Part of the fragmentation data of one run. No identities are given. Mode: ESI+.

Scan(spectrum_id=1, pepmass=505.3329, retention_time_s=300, ms2=[
    (45.0305, 8),
    (112.0820, 11),
    (137.0240, 11),
    (172.8883, 12),
    (236.9398, 10),
    (294.9097, 10),
    (332.1870, 13),
    (369.3668, 9),
    (370.9769, 9),
    (377.2323, 7),
    (398.1706, 7),
    (404.0068, 15),
    (413.2568, 10),
    (418.2829, 9),
    (434.2968, 10),
    (445.0966, 9),
    (447.3431, 10),
    (505.3352, 100)
])

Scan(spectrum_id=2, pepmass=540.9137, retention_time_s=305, ms2=[
    (153.0024, 18),
    (181.0655, 7),
    (182.0721, 6),
    (200.9552, 16),
    (202.9525, 12),
    (210.0692, 28),
    (211.0692, 10),
    (352.9482, 66),
    (353.9496, 15),
    (354.9449, 56),
    (379.0338, 100),
    (380.0348, 24),
    (381.0313, 74),
    (382.0335, 17),
    (444.9261, 7),
    (446.9315, 8),
    (538.9178, 12),
    (540.9130, 37)
])

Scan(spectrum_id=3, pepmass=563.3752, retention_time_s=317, ms2=[
    (118.0024, 17),
    (149.0973, 10),
    (181.1018, 14),
    (215.1296, 10),
    (223.0470, 9),
    (285.9368, 10),
    (290.8315, 8),
    (319.8943, 10),
    (340.8293, 11),
    (371.2184, 10),
    (374.9312, 13),
    (376.7733, 8),
    (380.0834, 16),
    (382.7894, 13),
    (414.1345, 8),
    (439.1033, 10),
    (548.7290, 9),
    (563.3748, 100)
])

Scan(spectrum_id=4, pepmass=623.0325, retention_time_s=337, ms2=[
    (146.9859, 19),
    (235.9619, 17),
    (285.9503, 17),
    (331.9506, 47),
    (332.0097, 16),
    (393.9742, 20),
    (409.1623, 29),
    (411.1545, 24),
    (413.9821, 23),
    (433.9783, 18),
    (446.8265, 19),
    (455.9823, 25),
    (475.9849, 18),
    (477.9900, 20),
    (496.9955, 16),
    (540.0059, 59),
    (621.4183, 100),
    (623.0349, 70)
])

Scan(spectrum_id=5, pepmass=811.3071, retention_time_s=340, ms2=[
    (409.1701, 10),
    (425.1355, 100),
    (426.0223, 4),
    (426.1387, 37),
    (427.1355, 12),
    (428.1505, 5),
    (428.8430, 3)
])

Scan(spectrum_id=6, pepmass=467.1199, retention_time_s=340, ms2=[
    (94.9811, 13),
    (139.0418, 13),
    (177.0212, 11),
    (202.1103, 9),
    (213.0092, 9),
    (222.9132, 9),
    (253.0389, 11),
    (262.9073, 11),
    (271.0465, 9),
    (300.0734, 11),
    (365.3319, 9),
    (407.2094, 14),
    (409.0768, 9),
    (409.1587, 100),
    (409.2457, 12),
    (410.1555, 12),
    (411.1621, 12),
    (427.0898, 13)
])

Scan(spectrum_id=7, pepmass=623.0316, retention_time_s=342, ms2=[
    (129.1116, 17),
    (133.0327, 18),
    (247.9444, 22),
    (331.9633, 30),
    (332.0131, 17),
    (395.9583, 25),
    (409.1602, 17),
    (413.9823, 28),
    (415.9693, 71),
    (455.9946, 21),
    (475.9904, 19),
    (477.9940, 45),
    (540.0044, 81),
    (541.0031, 24),
    (558.0173, 24),
    (559.0205, 18),
    (619.1206, 18),
    (623.0366, 100)
])

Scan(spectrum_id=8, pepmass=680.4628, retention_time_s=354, ms2=[
    (115.0369, 35),
    (118.0952, 45),
    (236.8327, 29),
    (257.1090, 31),
    (350.9809, 40),
    (377.2748, 42),
    (391.0786, 43),
    (453.1935, 32),
    (470.9082, 40),
    (477.9918, 31),
    (567.0865, 38),
    (584.0829, 29),
    (600.6189, 29),
    (622.0373, 38),
    (623.0045, 29),
    (662.2601, 33),
    (663.2375, 38),
    (680.4618, 100)
])

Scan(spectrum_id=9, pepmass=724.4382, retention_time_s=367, ms2=[
    (116.9186, 6),
    (140.0821, 5),
    (187.8265, 6),
    (257.2236, 5),
    (307.2319, 6),
    (309.1385, 5),
    (313.0583, 5),
    (313.3501, 5),
    (313.3819, 7),
    (437.1935, 100),
    (438.1963, 36),
    (438.2825, 5),
    (439.1977, 13),
    (441.0193, 5),
    (493.0320, 5),
    (579.0108, 8),
    (633.5120, 6),
    (646.0820, 5)
])

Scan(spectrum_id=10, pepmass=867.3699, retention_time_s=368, ms2=[
    (119.0845, 7),
    (130.1663, 7),
    (141.0462, 7),
    (207.1034, 7),
    (270.1475, 6),
    (339.1651, 7),
    (381.9807, 6),
    (434.7321, 7),
    (437.1892, 12),
    (439.2199, 7),
    (451.7223, 6),
    (453.0261, 6),
    (453.1673, 100),
    (454.1717, 40),
    (455.1593, 15),
    (555.0237, 7),
    (644.0078, 6),
    (654.8941, 6)
])

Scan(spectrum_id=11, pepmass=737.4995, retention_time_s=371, ms2=[
    (103.0195, 12),
    (117.0886, 12),
    (300.6799, 13),
    (320.1822, 14),
    (322.1950, 19),
    (354.0152, 15),
    (369.1529, 15),
    (437.1936, 76),
    (438.1950, 99),
    (439.2068, 34),
    (440.2088, 17),
    (505.1604, 16),
    (563.9242, 13),
    (638.1793, 15),
    (705.2046, 16),
    (719.4121, 13),
    (733.5406, 22),
    (737.4993, 100)
])

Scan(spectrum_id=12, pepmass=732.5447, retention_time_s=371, ms2=[
    (117.0911, 23),
    (135.0811, 14),
    (175.1325, 21),
    (313.3576, 16),
    (316.0553, 12),
    (320.1886, 17),
    (325.7120, 15),
    (341.2219, 12),
    (342.2104, 13),
    (356.9723, 13),
    (437.1903, 100),
    (437.3028, 13),
    (439.2040, 13),
    (475.4485, 14),
    (483.3611, 12),
    (581.0125, 13),
    (602.9207, 13),
    (644.0126, 17)
])

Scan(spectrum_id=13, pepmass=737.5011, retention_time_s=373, ms2=[
    (141.1619, 9),
    (142.0466, 11),
    (184.0725, 16),
    (287.1481, 10),
    (315.1549, 10),
    (320.1840, 29),
    (343.1304, 10),
    (373.8389, 9),
    (420.9625, 9),
    (437.1936, 100),
    (438.1942, 59),
    (438.2579, 10),
    (439.2041, 11),
    (440.2120, 14),
    (458.1330, 9),
    (586.1173, 9),
    (631.0037, 13),
    (737.5034, 67)
])

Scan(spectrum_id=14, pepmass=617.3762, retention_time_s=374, ms2=[
    (157.1249, 3),
    (215.1265, 3),
    (289.9505, 3),
    (291.0313, 4),
    (291.1296, 3),
    (303.8870, 3),
    (310.2265, 3),
    (320.0149, 3),
    (320.1840, 100),
    (321.1883, 25),
    (322.1922, 3),
    (322.9839, 3),
    (392.9440, 3),
    (393.9810, 4),
    (415.9727, 3),
    (437.1931, 6),
    (455.9822, 3),
    (477.9945, 8)
])

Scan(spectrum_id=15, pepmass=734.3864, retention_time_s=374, ms2=[
    (115.0369, 7),
    (115.9641, 8),
    (117.0885, 10),
    (135.0695, 7),
    (318.2996, 8),
    (320.1825, 15),
    (322.1788, 7),
    (414.2474, 6),
    (415.2230, 7),
    (417.1574, 6),
    (433.0135, 7),
    (434.1310, 8),
    (437.1935, 100),
    (438.1947, 21),
    (438.2554, 7),
    (439.2033, 8),
    (500.0797, 8),
    (565.2086, 7)
])

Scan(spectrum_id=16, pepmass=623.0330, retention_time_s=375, ms2=[
    (84.9652, 17),
    (243.9427, 16),
    (324.1353, 17),
    (331.9530, 18),
    (336.9500, 16),
    (369.9132, 17),
    (413.9821, 21),
    (415.9807, 20),
    (421.6558, 17),
    (455.9922, 28),
    (475.9905, 23),
    (476.9947, 17),
    (477.9894, 52),
    (478.0248, 17),
    (540.0074, 69),
    (541.0179, 24),
    (558.0120, 34),
    (623.0312, 100)
])

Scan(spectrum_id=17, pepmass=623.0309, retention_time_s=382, ms2=[
    (146.9858, 36),
    (200.8943, 28),
    (250.9753, 33),
    (393.9686, 47),
    (413.9787, 36),
    (415.9720, 47),
    (429.1466, 28),
    (433.9740, 29),
    (455.9883, 42),
    (477.9866, 37),
    (488.2904, 32),
    (510.9225, 29),
    (519.2506, 30),
    (528.7333, 31),
    (540.0071, 94),
    (558.0079, 100),
    (589.4136, 32),
    (623.0347, 58)
])

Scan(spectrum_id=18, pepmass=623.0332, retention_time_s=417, ms2=[
    (125.9933, 19),
    (145.0066, 16),
    (146.0017, 15),
    (234.2001, 17),
    (240.9281, 16),
    (245.9432, 19),
    (268.9105, 16),
    (285.9400, 16),
    (290.9415, 16),
    (413.9705, 22),
    (455.9791, 27),
    (475.9886, 18),
    (477.9828, 27),
    (540.0067, 66),
    (558.0211, 26),
    (577.2953, 17),
    (620.8877, 17),
    (623.0329, 100)
])

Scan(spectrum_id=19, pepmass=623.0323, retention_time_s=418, ms2=[
    (131.0682, 16),
    (177.1112, 23),
    (247.9330, 20),
    (265.0033, 15),
    (269.9448, 15),
    (353.9550, 19),
    (393.9681, 18),
    (415.9755, 22),
    (455.9860, 32),
    (475.9921, 25),
    (477.9928, 34),
    (478.9974, 19),
    (532.0567, 15),
    (540.0046, 100),
    (541.0132, 18),
    (558.0063, 17),
    (620.3281, 17),
    (623.0317, 68)
])

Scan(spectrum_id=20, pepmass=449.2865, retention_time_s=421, ms2=[
    (112.9930, 15),
    (155.0686, 15),
    (186.0898, 14),
    (187.1407, 15),
    (190.0699, 10),
    (190.1549, 10),
    (199.1007, 11),
    (226.0704, 8),
    (229.1172, 10),
    (233.1487, 10),
    (236.8786, 9),
    (293.3317, 15),
    (309.1317, 17),
    (377.0895, 11),
    (437.1973, 9),
    (446.3724, 12),
    (446.4270, 13),
    (449.2878, 100)
])

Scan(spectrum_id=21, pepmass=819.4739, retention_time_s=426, ms2=[
    (80.9462, 9),
    (156.0777, 11),
    (184.0720, 39),
    (207.1090, 13),
    (256.9688, 9),
    (321.1600, 15),
    (417.0155, 14),
    (421.2315, 100),
    (422.2391, 12),
    (423.2312, 16),
    (424.4894, 10),
    (465.3043, 10),
    (480.2893, 13),
    (633.5770, 16),
    (675.6274, 10),
    (687.6210, 13),
    (727.5552, 9),
    (770.9936, 10)
])

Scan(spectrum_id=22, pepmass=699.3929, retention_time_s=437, ms2=[
    (138.9011, 10),
    (141.0531, 9),
    (156.9828, 11),
    (184.0738, 90),
    (211.1239, 10),
    (212.1309, 10),
    (214.1187, 11),
    (264.0558, 10),
    (315.1017, 33),
    (316.1282, 12),
    (341.2215, 9),
    (399.1983, 10),
    (407.2787, 29),
    (408.2845, 19),
    (503.2343, 18),
    (553.3245, 20),
    (605.5621, 10),
    (699.3932, 100)
])

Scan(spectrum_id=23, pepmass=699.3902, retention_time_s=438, ms2=[
    (133.0876, 8),
    (136.1226, 8),
    (146.0665, 8),
    (184.0731, 93),
    (230.0719, 8),
    (255.0507, 8),
    (315.1031, 32),
    (357.1786, 8),
    (358.1899, 9),
    (406.1230, 8),
    (407.2797, 33),
    (408.2816, 10),
    (503.2439, 36),
    (504.2554, 8),
    (553.3321, 27),
    (554.3328, 12),
    (555.3293, 8),
    (699.3905, 100)
])

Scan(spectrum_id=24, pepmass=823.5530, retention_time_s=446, ms2=[
    (124.0796, 7),
    (145.0283, 9),
    (171.1155, 7),
    (211.1308, 11),
    (272.9319, 8),
    (381.1927, 8),
    (484.3760, 8),
    (506.0101, 8),
    (526.3002, 8),
    (527.3184, 100),
    (528.3199, 55),
    (529.3183, 7),
    (531.2918, 7),
    (549.4885, 7),
    (675.4318, 8),
    (717.3774, 8),
    (781.0449, 7),
    (820.5649, 7)
])

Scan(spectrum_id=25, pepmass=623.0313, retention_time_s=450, ms2=[
    (139.1333, 31),
    (290.9363, 28),
    (311.9409, 33),
    (328.6566, 30),
    (331.9611, 47),
    (341.2548, 27),
    (352.9386, 29),
    (393.9658, 41),
    (414.9516, 28),
    (415.0083, 29),
    (444.2036, 32),
    (457.9836, 43),
    (475.9962, 73),
    (537.1260, 28),
    (539.9984, 61),
    (558.0177, 49),
    (620.3378, 29),
    (623.0345, 100)
])

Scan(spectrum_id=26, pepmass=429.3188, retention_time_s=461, ms2=[
    (95.0898, 10),
    (144.0772, 11),
    (159.0623, 10),
    (184.0753, 13),
    (185.0152, 11),
    (213.0908, 16),
    (216.0025, 11),
    (241.2989, 14),
    (283.2677, 11),
    (315.1941, 10),
    (321.2114, 10),
    (324.3304, 12),
    (325.3279, 14),
    (371.1422, 10),
    (371.1843, 10),
    (389.4574, 18),
    (407.8001, 10),
    (429.3176, 100)
])

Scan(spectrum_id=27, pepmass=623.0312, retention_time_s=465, ms2=[
    (246.9325, 31),
    (263.2363, 32),
    (329.9683, 35),
    (331.9525, 35),
    (351.9616, 31),
    (391.9716, 30),
    (394.1747, 31),
    (412.9662, 33),
    (476.0030, 47),
    (477.9879, 51),
    (482.9986, 53),
    (540.0032, 100),
    (558.0154, 40),
    (558.1237, 31),
    (619.4381, 65),
    (620.4262, 42),
    (620.4566, 29),
    (623.0328, 74)
])

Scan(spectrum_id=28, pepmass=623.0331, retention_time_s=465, ms2=[
    (94.0748, 28),
    (109.1095, 32),
    (123.0058, 27),
    (285.0770, 36),
    (329.9990, 28),
    (350.2697, 25),
    (353.2678, 37),
    (415.9679, 37),
    (427.6615, 26),
    (455.9955, 28),
    (475.9959, 32),
    (477.9893, 65),
    (538.0023, 27),
    (540.0022, 100),
    (541.0133, 34),
    (619.4398, 34),
    (620.4553, 28),
    (623.0273, 77)
])

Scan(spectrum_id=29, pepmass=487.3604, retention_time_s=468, ms2=[
    (152.1100, 9),
    (172.0581, 10),
    (184.0725, 11),
    (197.1506, 7),
    (225.0823, 7),
    (259.0892, 9),
    (283.2641, 8),
    (288.7234, 8),
    (340.9944, 9),
    (367.1812, 8),
    (368.2943, 9),
    (371.2529, 8),
    (378.1830, 7),
    (383.0111, 6),
    (387.7446, 6),
    (441.3640, 6),
    (444.4388, 8),
    (487.3616, 100)
])

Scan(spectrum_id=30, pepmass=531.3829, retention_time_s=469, ms2=[
    (93.0680, 14),
    (99.0852, 14),
    (111.0763, 12),
    (112.1199, 14),
    (119.0824, 13),
    (119.0998, 14),
    (137.1316, 33),
    (138.1340, 14),
    (153.1286, 34),
    (161.1312, 17),
    (171.1389, 28),
    (179.1436, 12),
    (189.1504, 18),
    (238.1440, 18),
    (282.1544, 11),
    (445.0257, 13),
    (474.2273, 13),
    (531.3866, 100)
])

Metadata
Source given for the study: Homo sapiens
Acquired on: maXis
Preparation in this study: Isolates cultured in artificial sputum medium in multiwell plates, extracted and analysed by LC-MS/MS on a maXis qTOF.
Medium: artificial sputum medium
Material: culture
Title: CF Strains ASM Media
